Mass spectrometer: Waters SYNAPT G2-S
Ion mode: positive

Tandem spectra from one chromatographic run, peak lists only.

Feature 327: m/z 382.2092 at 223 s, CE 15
- intense: 117.0696, 118.0731, 145.1008, 146.1046, 276.1298
- moderate: 115.0530, 119.0848, 144.1002, 159.1161, 173.0955, 174.0968, 174.1027, 177.1257, 191.1005, 191.1065, 192.1086, 206.0795, 275.1270, 277.1292, 382.2099
- faint: 107.0467, 119.0739

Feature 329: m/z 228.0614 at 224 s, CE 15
- intense: 117.0693, 118.0793, 129.0665, 142.0845, 149.9056, 155.0832, 159.1140, 164.0517, 180.0003, 211.0951
- moderate: 106.9801, 132.8991, 145.0311, 146.0607, 149.9787, 152.0612, 157.0367, 166.9230, 174.0908, 186.0084, 186.0879, 190.9310

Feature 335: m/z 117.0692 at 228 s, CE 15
- intense: 115.0537, 117.0688

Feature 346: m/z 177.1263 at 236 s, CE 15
- intense: 102.0459, 105.0346, 115.0534, 115.1168, 117.0595, 117.0728, 119.0838, 120.0819, 133.0653, 134.0817, 135.0127, 138.0556, 153.0630, 166.0460
- moderate: 115.0490

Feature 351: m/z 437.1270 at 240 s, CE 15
- intense: 437.1256
- moderate: 159.1172, 260.0984, 302.1046, 356.1147, 357.1190, 418.1157, 419.1168
- faint: 117.0678, 119.0103, 145.1006, 173.0015, 259.0898, 260.0919, 281.0762, 301.1010, 303.0927, 326.1080, 338.0999, 339.1113, 374.1232, 390.1219

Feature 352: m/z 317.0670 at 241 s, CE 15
- intense: 229.0523, 257.0469
- moderate: 110.9762, 157.0313, 181.0300, 183.0437, 190.0079, 191.1068, 213.0586, 230.0527, 247.0611, 252.0567, 258.0489, 275.0577, 317.0634
- faint: 159.0732, 160.0786, 184.0496, 213.0509, 235.1149, 261.0406, 271.0610

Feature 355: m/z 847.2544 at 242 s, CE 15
- intense: 435.1218
- moderate: 436.1245
- faint: 417.1115

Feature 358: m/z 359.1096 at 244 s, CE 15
- intense: 117.0693, 159.1159, 229.0517, 257.0472
- moderate: 145.0987, 155.0844, 157.0976, 173.0962, 185.0933, 232.9540, 258.0493, 259.0606, 260.9905, 275.0561, 317.0673, 318.0720
- faint: 107.0505, 119.0837, 150.9481, 191.9196, 193.0987, 264.1079

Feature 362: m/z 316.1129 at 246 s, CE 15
- intense: 117.0696, 121.0635, 136.9341, 138.0885, 163.9957, 175.1090, 181.0304, 185.0557, 191.1061, 191.1413, 201.0582, 205.0235, 211.0385, 227.0591, 227.2726, 229.0510, 230.8748, 241.1629, 257.0435, 316.1113
- moderate: 108.9978, 194.0563

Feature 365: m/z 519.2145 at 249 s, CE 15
- intense: 155.0255, 343.1872, 344.1843, 385.1140, 459.1130
- moderate: 175.1087, 199.0176, 211.9042, 238.0891, 273.1804, 277.9539, 296.0623, 339.1094, 343.1597, 344.1371, 347.2237, 361.0941, 381.1320, 385.1067, 386.0627, 460.1129, 519.2132

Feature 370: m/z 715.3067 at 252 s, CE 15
- intense: 259.0880, 259.0957, 369.1485
- moderate: 193.1196, 214.0956, 219.0939, 220.0995, 250.0044, 251.0946, 260.0952, 267.0980, 269.1071, 271.0988, 281.0756, 315.0674, 339.2115, 369.1553, 370.1526, 377.0298, 435.1274, 478.2574, 504.2421

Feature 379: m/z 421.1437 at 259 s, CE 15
- intense: 421.1425
- moderate: 103.8710, 128.8935, 160.1752, 234.9883, 238.9125, 245.1113, 246.1191, 259.0616, 287.1243, 297.7436, 301.0094, 323.1208, 374.4513, 376.8479, 403.1308, 418.0544
- faint: 167.7951, 204.0343, 308.0856, 317.0682, 355.2587

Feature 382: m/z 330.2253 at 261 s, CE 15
- intense: 107.0848, 131.0857, 134.9404, 135.1181, 141.1258, 144.1047, 187.9903, 199.0228, 210.8750, 211.0416, 249.8335, 268.0988, 287.0910, 313.0147, 330.2224
- moderate: 117.0644, 117.0691, 143.0482, 164.1134, 175.0394, 215.1047, 257.1258

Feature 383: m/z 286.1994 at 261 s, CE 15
- intense: 120.9963, 209.8755
- moderate: 110.9761, 125.9085, 132.9849, 132.9974, 134.9402, 143.0854, 154.0748, 156.9818, 166.0821, 184.0775, 186.1313, 191.0195, 200.8265, 209.8673, 227.8797, 227.9764, 228.0442, 229.8733, 230.8761, 246.1225

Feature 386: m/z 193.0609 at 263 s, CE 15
- intense: 113.9662, 114.0506, 135.0463, 136.9268, 144.8818, 146.0601
- moderate: 107.0486, 116.0715, 125.0585, 139.0703, 149.1285, 162.0238, 168.9234

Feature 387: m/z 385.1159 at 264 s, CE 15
- intense: 105.0695, 107.0875, 110.9744, 111.9791, 121.1021, 127.9758, 134.9738, 142.0316, 147.8455, 150.1288, 162.0655, 178.9666, 183.0505, 191.0753, 211.1321, 223.1526, 238.8916, 247.1023, 275.1054, 315.0286, 338.0413, 345.1754

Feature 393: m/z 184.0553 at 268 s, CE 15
- intense: 103.0539, 117.0549, 126.0938, 126.9702, 128.0636, 129.0687, 142.9424, 166.8857, 170.0749

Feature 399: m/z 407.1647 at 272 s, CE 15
- intense: 407.1637
- moderate: 233.1138, 233.1495
- faint: 136.0622, 149.0222, 152.0125, 167.0863, 211.0210, 212.0923, 222.1001, 223.0293, 233.9328, 234.1174, 279.7607, 301.3208, 304.1038, 305.0311, 330.0024, 330.1448, 340.6689, 343.9662, 347.1107

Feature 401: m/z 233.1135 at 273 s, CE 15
- intense: 132.9037, 150.9122, 150.9166
- moderate: 104.0604, 108.9936, 117.0549, 127.9920, 133.1510, 133.9000, 134.8894, 145.0649, 149.1289, 149.9058, 168.9216, 174.1004, 177.0779, 189.1265, 189.1626, 191.9397, 191.9473, 208.8580, 215.0286

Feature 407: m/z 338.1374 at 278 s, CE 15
- intense: 108.9706, 118.9399, 123.1138, 135.9754, 136.9302, 137.9372, 141.0683, 143.9461, 144.0799, 170.9616, 189.8692, 193.0161, 221.0638, 233.2679, 234.0124, 243.1030, 278.8576, 279.0204, 280.1264, 293.1293, 294.0334, 320.8230

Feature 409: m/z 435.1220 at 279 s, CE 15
- intense: 435.1229
- moderate: 301.1008, 301.1075, 325.1071, 411.8991, 417.1082
- faint: 129.8475, 178.0848, 248.8272, 249.8304, 259.0916, 269.9971, 309.1064, 324.0121, 325.1000, 325.6836, 337.0995, 342.1080, 355.1147, 411.1826, 412.0211, 418.1120

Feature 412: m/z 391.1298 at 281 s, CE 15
- intense: 145.0996, 191.1045
- moderate: 105.0728, 109.0528, 115.0543, 117.0690, 135.0825, 163.0754, 197.1033, 276.2981, 295.9613, 319.0482
- faint: 136.9891, 175.9688, 188.0388, 224.9780, 258.0164, 258.0304, 295.3638, 311.0648, 372.2786, 391.1253

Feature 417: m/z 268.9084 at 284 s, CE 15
- intense: 119.0150, 119.0867, 142.0771, 149.9055, 152.0656, 182.1090, 184.9389, 188.0376, 210.8777
- moderate: 153.0179, 154.0421, 157.8934, 161.0106, 164.9824, 170.9874, 211.1244, 211.8637, 227.0230, 231.0311, 236.7465, 253.0526, 258.0410

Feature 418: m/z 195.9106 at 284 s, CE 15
- intense: 113.9627, 120.9516, 136.9320, 138.9642, 139.0586, 171.0138
- moderate: 115.0547, 118.9179, 122.0707, 128.0611, 150.9640, 155.0799, 168.0693, 181.0746, 183.0120

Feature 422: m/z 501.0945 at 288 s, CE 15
- intense: 325.0611, 325.0678, 373.3590
- moderate: 138.0388, 159.1193, 160.1782, 199.0056, 206.9780, 271.1333, 280.1103, 284.0959, 286.0775, 325.0054, 325.2024, 353.8437, 385.0415, 387.0611, 399.0715, 421.9732, 461.1794, 477.0005, 498.4070

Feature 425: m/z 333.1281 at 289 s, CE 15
- intense: 144.0823, 203.0015, 215.0709, 283.0065, 290.8920, 301.2862, 305.9790
- moderate: 120.0793, 130.0646, 131.0710, 153.1691, 186.0101, 190.8777, 209.8760, 209.9869, 213.0590, 229.8730, 243.0288, 248.8554, 273.0580, 286.8802, 289.9910

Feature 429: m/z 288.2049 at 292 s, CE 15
- intense: 122.0815, 129.0672, 135.0410, 145.1020, 152.0611, 159.1177, 161.0939, 165.0572, 166.8806, 182.8764, 182.9261, 184.9851, 189.0941, 197.0646, 210.8697, 212.8693, 215.0495, 243.0970, 245.1117, 247.0631, 248.0611, 249.0486

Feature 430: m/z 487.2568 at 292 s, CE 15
- intense: 487.2569
- moderate: 151.0734, 311.1000, 468.1311
- faint: 178.0078, 189.1240, 192.0180, 200.0974, 207.0762, 211.1048, 218.0330, 253.1104, 271.1186, 312.1176, 312.9754, 317.9967, 361.1320, 367.0424, 383.9582, 392.8559, 431.6901, 459.4014

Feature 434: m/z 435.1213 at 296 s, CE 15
- intense: 259.0934, 435.1207
- moderate: 135.0874, 218.0908, 233.0190, 285.0508, 301.1024, 311.8322
- faint: 214.0285, 214.0955, 217.0867, 246.0767, 259.0601, 259.1412, 285.8381, 304.0956, 317.1018, 353.0939, 355.1096, 364.0432, 382.1550, 417.1175

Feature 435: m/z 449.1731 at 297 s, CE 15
- intense: 166.0853, 174.0121, 175.0379, 183.0780, 190.9951, 194.9625, 199.0206, 213.0639, 217.1234, 246.0708, 258.0591, 261.1430, 265.0476, 267.1086, 273.1441, 274.1417, 275.0590, 275.1604, 277.1734, 317.0642, 328.8162, 388.7837

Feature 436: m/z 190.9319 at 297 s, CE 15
- intense: 106.0161, 107.0473, 107.0507, 110.0685, 117.0690, 121.8478, 126.0156, 131.0828, 132.9030, 135.0442, 145.0984, 150.9139, 165.0672
- moderate: 132.8997, 135.0778, 148.0764, 188.8608

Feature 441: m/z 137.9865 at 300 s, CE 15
- intense: 115.0547, 132.8798

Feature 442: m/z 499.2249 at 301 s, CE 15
- intense: 118.0751, 174.0591, 186.9106, 195.0143, 196.0014, 204.9753, 218.0004, 241.8413, 294.9919, 332.8098, 337.9956, 338.3265, 339.0226, 355.0876, 355.1638, 357.0963, 372.1021, 379.0014, 417.2299, 418.8972, 429.2007, 456.8232

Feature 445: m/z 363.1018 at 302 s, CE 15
- intense: 117.0689, 143.0873, 159.1168, 171.9271, 172.8916, 182.0168, 185.0717, 186.0700, 198.1830, 202.9426, 202.9971, 209.8574, 228.0944, 229.8401, 269.2836, 279.2469, 287.1061, 294.8354, 297.3239, 323.7905, 347.7619, 350.9402

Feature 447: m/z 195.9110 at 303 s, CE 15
- intense: 113.9635, 134.0175, 137.9838, 138.9502, 138.9636, 140.8936, 140.9567, 151.0047, 154.0567, 169.0922, 186.1200
- moderate: 113.9596

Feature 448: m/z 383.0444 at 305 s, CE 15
- intense: 217.0285, 270.9908, 285.2282, 290.3082
- moderate: 111.9591, 111.9637, 134.0657, 163.0567, 163.9608, 177.0535, 182.9618, 208.0807, 209.1124, 240.0129, 257.7909, 257.8057, 278.8297, 301.0522, 308.7947, 325.1406, 343.1083, 351.1616

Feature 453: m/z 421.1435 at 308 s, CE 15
- intense: 245.1123, 245.1177, 421.1445
- moderate: 217.0307, 238.1104, 246.1134, 311.1227, 323.1203, 403.1288, 403.1388
- faint: 151.0737, 159.0074, 160.8206, 170.0415, 185.0400, 212.9173, 341.1331, 342.1314, 361.1014, 375.1439, 400.4692, 404.1373

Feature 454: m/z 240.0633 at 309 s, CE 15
- intense: 105.0683, 113.0425, 113.9357, 122.0711, 132.9041, 133.9114, 136.9046, 139.0094, 150.0916, 151.0743, 151.1961, 153.0285, 153.0672, 158.8995, 159.0274, 159.1151, 174.0532, 182.1645, 184.9855, 208.0635, 225.0804, 225.1656

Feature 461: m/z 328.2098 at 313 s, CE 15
- intense: 209.8735, 227.8822, 228.8805
- moderate: 115.0542, 125.0933, 192.0925, 210.8721, 211.8681, 218.0188, 245.8951, 263.1055, 289.1075
- faint: 123.0547, 156.9953, 193.1698, 195.0634, 195.1153, 210.2471, 217.9861, 232.8318, 248.0812, 248.9592

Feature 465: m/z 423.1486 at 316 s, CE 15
- intense: 115.0535, 159.1129, 190.9777, 211.1452, 245.1138, 250.0237, 250.9973, 271.0179, 282.0756, 308.0260, 310.0439, 324.1274, 341.1386, 366.8258, 405.1432, 412.7443, 423.1548
- moderate: 103.0537, 235.9971, 257.0482, 266.7924, 423.1431

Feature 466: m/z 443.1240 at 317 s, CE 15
- intense: 118.9697, 267.0895, 267.0974, 320.0379, 325.7971, 327.8104, 328.0253, 432.0826, 443.1269
- moderate: 131.9809, 146.9856, 149.0940, 165.9505, 170.0651, 178.9899, 184.9914, 199.0046, 250.0459, 271.0597, 281.9633, 302.7448, 415.0165

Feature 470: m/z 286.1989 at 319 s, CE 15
- intense: 107.0882, 117.0733, 125.0980, 142.0754, 155.8587, 159.1152, 166.0758, 182.9262, 184.1698, 187.1089, 207.0980, 209.8738, 209.8780, 210.8800, 215.0135, 223.1220, 229.8670, 245.8844, 286.1981
- moderate: 156.8816, 183.0931, 205.0661

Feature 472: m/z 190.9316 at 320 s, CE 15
- intense: 109.9699, 110.0707, 115.0512, 117.0701, 119.0851, 124.9905, 125.0228, 133.1019, 143.0836, 145.1021, 149.0924, 154.0611, 162.0980, 165.1010, 176.8207, 187.0520

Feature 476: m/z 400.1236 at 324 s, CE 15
- intense: 117.0727, 118.0738, 159.1144, 162.1092, 187.0090, 285.0785, 294.0893, 359.0813
- moderate: 137.0222, 139.9556, 144.9547, 200.0277, 227.8099, 237.0584, 256.0663, 263.0742, 266.8379, 281.1125, 283.1132, 290.9034, 296.6985, 354.8815

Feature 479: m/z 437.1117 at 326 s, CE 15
- intense: 124.1105, 131.0798, 135.1178, 184.0938, 188.0866, 188.1042, 215.0720, 217.0529, 219.0195, 241.1654, 244.0743, 255.0929, 262.7983, 288.1031, 293.0942, 298.7990, 303.0924, 330.1214, 345.1300, 350.7885, 351.1165, 364.8735

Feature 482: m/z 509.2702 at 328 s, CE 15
- intense: 509.2713
- moderate: 267.0987
- faint: 112.9626, 134.0959, 164.8676, 186.9810, 195.0116, 243.0729, 261.0267, 267.0930, 275.0550, 285.8750, 286.0646, 301.1459, 310.2944, 314.0940, 333.0349, 362.3549, 386.2718, 391.6727, 412.3203, 413.2430

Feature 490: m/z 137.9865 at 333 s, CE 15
- intense: 115.0535

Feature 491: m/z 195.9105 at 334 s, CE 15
- intense: 120.9529, 165.0705
- moderate: 111.0432, 113.9608, 138.0654, 152.0602, 153.9075, 181.1010, 187.0420

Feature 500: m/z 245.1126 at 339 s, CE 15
- intense: 115.9437, 117.0689, 121.0250, 128.0018, 130.9059, 131.9107, 132.0495, 134.9417, 144.0777, 144.9043, 146.9508, 147.9808, 157.0732, 159.9286, 163.0538, 164.9233, 175.0350, 175.9904, 186.0640, 188.9350, 197.0604, 231.9887

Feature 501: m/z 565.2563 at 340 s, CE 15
- intense: 389.2261
- moderate: 390.2305, 565.2619
- faint: 278.1960, 310.6927, 331.0817, 435.3644

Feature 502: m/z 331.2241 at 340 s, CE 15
- intense: 105.0693, 109.0972, 117.0720, 128.0625, 130.0660, 147.0791, 157.1033, 164.0396, 167.9176, 170.1097, 185.1319, 195.1168, 201.0454, 212.0969, 217.8428, 237.0929, 249.8272, 251.8353, 271.2054, 286.0590, 313.2155, 331.2203

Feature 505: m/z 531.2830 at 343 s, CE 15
- intense: 531.2829
- faint: 125.0731, 154.8850, 158.8445, 183.1192, 253.2446, 298.7928, 300.0398, 307.8021, 336.8744, 376.0924, 382.9780, 384.3172, 406.3188, 408.3760, 408.7117, 408.7525, 442.4709, 453.0779, 471.7130, 476.7628, 509.9492

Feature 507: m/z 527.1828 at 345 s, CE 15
- intense: 351.1525, 527.1797
- moderate: 155.9846, 161.0601, 169.0468, 245.2864, 275.9514, 296.9646, 310.1326, 311.9616, 312.9705, 316.1232, 317.2057, 330.1545, 350.1772, 352.1606, 356.2336, 408.7957, 431.2221, 447.8593, 450.1398, 519.1790

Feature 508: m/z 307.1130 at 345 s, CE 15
- intense: 209.8719
- moderate: 192.8683, 207.8756, 210.8710, 227.8841, 250.8987, 250.9037, 251.8988
- faint: 105.0701, 111.0462, 129.0704, 155.0406, 162.0495, 189.0574, 191.8593, 195.1147, 201.0610, 205.0286, 205.8651, 210.8787, 245.8895, 296.0139

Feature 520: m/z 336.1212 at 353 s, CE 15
- intense: 112.0757, 121.0872, 123.9805, 125.0239, 144.0553, 146.0936, 147.1152, 166.9593, 171.1127, 171.8579, 179.0013, 194.0366, 194.0786, 199.0054, 221.0800, 227.1474, 238.0325, 245.1546, 247.0386, 248.0277, 261.8500, 263.1281

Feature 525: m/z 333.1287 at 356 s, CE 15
- intense: 129.0733, 131.0861, 134.0723, 142.0746, 143.0855, 147.9966, 158.8808, 161.0535, 171.9989, 185.1299, 186.0882, 187.0966, 187.1516, 189.0601, 202.1128, 209.1252, 210.0874, 216.0989, 242.8962, 250.8351, 256.2480, 293.1068

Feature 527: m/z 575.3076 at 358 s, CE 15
- intense: 119.0096, 130.9636, 170.9959, 247.0248, 261.1079, 273.1105, 279.1264, 288.0699, 364.2017, 383.1763, 398.2515, 402.1404, 412.1609, 423.1080, 430.0229, 460.4647, 464.1833, 472.2543, 505.1288, 546.3859, 560.1771, 571.5450

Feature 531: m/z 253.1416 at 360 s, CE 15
- intense: 115.0559, 119.0257, 126.9701, 129.0373, 134.8665, 141.0689, 145.0652, 147.0409, 153.0682, 169.0498, 180.1201, 181.0099, 182.9367, 210.9953
- moderate: 108.9939, 152.9386, 159.1143, 193.0994, 217.1251, 229.0524, 230.0517, 238.1642

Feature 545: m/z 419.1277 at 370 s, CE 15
- intense: 124.0462, 145.0154, 153.0219, 165.0658, 167.0684, 168.1028, 173.1347, 196.9782, 205.0520, 207.0993, 209.0847, 219.1006, 241.2778, 243.1348, 246.1072, 279.1147, 314.0981, 315.1927, 340.1223, 377.6970, 401.3270, 419.1242

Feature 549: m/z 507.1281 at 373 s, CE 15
- intense: 275.0576
- moderate: 175.0424
- faint: 229.0523, 231.0675

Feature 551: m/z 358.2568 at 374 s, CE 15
- intense: 128.0626, 131.0712, 275.0577, 285.1637, 358.2578
- moderate: 129.0678, 142.0773, 147.0442, 157.8936, 171.0819, 183.0466, 198.1493, 205.0567, 208.1670, 229.0524, 229.0947, 232.0852, 241.1022, 275.1441, 277.1961, 316.1832, 320.1143

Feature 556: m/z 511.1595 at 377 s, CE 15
- intense: 275.0580, 276.0596, 335.2196
- moderate: 148.0738, 175.0410, 182.0344, 231.0685, 255.2114, 257.1502, 263.1592, 279.0625, 281.0717, 283.0125, 319.8885, 336.2110, 337.1018, 337.1384, 339.1216, 348.8033, 359.1422, 493.1737, 496.2433

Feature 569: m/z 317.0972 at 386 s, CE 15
- intense: 155.0875, 317.0986
- moderate: 122.1070, 130.0708, 135.9818, 149.0608, 157.0983, 159.1194, 160.0733, 166.0786, 172.0870, 190.0601, 199.1421, 215.0777, 221.0815, 227.1773, 239.0828, 241.1149, 243.1342, 255.1747, 302.1666, 312.8570
